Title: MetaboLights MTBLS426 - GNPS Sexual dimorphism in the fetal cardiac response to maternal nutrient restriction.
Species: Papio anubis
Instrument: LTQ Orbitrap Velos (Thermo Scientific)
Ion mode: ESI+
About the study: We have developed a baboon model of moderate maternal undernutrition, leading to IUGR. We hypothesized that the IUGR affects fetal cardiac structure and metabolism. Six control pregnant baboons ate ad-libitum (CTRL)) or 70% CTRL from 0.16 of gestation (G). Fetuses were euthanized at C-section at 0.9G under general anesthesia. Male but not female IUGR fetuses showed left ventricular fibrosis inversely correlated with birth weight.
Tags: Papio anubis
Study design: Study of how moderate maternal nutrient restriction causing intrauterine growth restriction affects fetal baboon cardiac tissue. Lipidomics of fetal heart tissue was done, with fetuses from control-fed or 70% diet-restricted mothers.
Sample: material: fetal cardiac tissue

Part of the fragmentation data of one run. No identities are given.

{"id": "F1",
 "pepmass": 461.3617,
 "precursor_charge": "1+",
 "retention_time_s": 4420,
 "masses": [85.063, 99.024, 141.091, 148.997, 155.094, 288.113, 289.152, 303.220, 307.327, 321.238, 401.378, 419.435, 433.299, 444.507],
 "heights": [31, 47, 82, 15, 60, 7, 100, 73, 46, 35, 16, 6, 6, 16]}

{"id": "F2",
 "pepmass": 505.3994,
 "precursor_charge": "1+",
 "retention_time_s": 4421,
 "masses": [227.249, 361.314, 391.441, 413.484, 445.371, 446.453, 447.515, 459.421, 469.514, 477.552, 478.507, 488.568, 496.424, 497.116],
 "heights": [17, 17, 22, 17, 82, 16, 20, 39, 28, 14, 26, 100, 15, 38]}

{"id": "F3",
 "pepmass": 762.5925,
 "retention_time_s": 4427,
 "masses": [184.045, 185.012, 186.132, 378.434, 621.669, 702.848, 719.772, 744.737, 745.856],
 "heights": [100, 18, 10, 3, 3, 2, 3, 13, 9]}

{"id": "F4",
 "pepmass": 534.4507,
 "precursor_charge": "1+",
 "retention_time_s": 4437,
 "masses": [309.270, 386.354, 405.381, 415.388, 433.238, 439.540, 449.455, 488.386, 491.942, 498.346, 499.436, 516.594, 517.476, 526.041],
 "heights": [8, 8, 7, 8, 8, 9, 9, 8, 15, 14, 24, 100, 52, 10]}

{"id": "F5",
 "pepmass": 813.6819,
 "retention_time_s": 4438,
 "masses": [184.000, 185.080, 673.644, 728.626, 753.534, 754.727, 755.661, 756.822, 771.646, 793.268, 795.094, 795.941],
 "heights": [100, 3, 13, 2, 5, 8, 9, 2, 8, 2, 6, 31]}

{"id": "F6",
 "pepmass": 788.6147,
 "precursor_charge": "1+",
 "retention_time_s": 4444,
 "masses": [184.020, 184.982, 647.756, 728.682, 729.649, 730.723, 745.657, 769.904, 770.911, 771.815],
 "heights": [100, 7, 4, 3, 14, 3, 3, 3, 9, 2]}

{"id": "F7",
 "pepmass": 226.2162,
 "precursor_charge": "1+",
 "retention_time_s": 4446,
 "masses": [100.129, 123.033, 137.067, 150.181, 152.895, 155.196, 162.121, 164.134, 166.107, 167.114, 169.186, 180.966, 208.155, 209.118],
 "heights": [15, 16, 20, 12, 22, 19, 19, 9, 79, 26, 10, 10, 100, 49]}

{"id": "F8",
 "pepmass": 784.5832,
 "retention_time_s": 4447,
 "masses": [183.979, 184.824, 502.379, 600.665, 601.554, 643.598, 724.619, 725.648, 726.519, 749.865, 766.787, 767.735],
 "heights": [100, 3, 2, 2, 3, 2, 7, 17, 3, 3, 11, 2]}

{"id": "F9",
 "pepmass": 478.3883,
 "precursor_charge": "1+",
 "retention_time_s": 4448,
 "masses": [125.130, 315.280, 355.332, 403.489, 405.471, 416.465, 418.399, 419.271, 420.429, 421.482, 436.360, 442.432, 460.506, 461.520],
 "heights": [7, 8, 10, 11, 12, 16, 22, 20, 16, 13, 8, 16, 100, 80]}

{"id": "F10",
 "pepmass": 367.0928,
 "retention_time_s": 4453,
 "masses": [95.085, 98.866, 109.101, 117.044, 121.101, 134.085, 159.117, 163.141, 195.916, 197.065, 261.223, 307.150, 349.227, 349.304],
 "heights": [100, 37, 55, 51, 46, 43, 87, 45, 46, 49, 49, 50, 44, 91]}

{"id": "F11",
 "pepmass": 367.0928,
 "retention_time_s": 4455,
 "masses": [169.034, 201.254, 293.232, 305.322, 307.287, 309.102, 321.385, 324.266, 325.299, 331.356, 340.141, 348.399, 349.357, 350.381],
 "heights": [5, 6, 7, 4, 17, 100, 6, 4, 8, 13, 25, 12, 61, 10]}

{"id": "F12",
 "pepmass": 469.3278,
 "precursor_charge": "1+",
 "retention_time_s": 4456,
 "masses": [309.199, 329.340, 337.330, 409.297, 410.327, 411.349, 413.660, 426.694, 427.461, 430.730, 433.512, 439.781, 451.525, 452.497],
 "heights": [5, 12, 9, 81, 8, 29, 8, 9, 9, 32, 7, 29, 100, 90]}
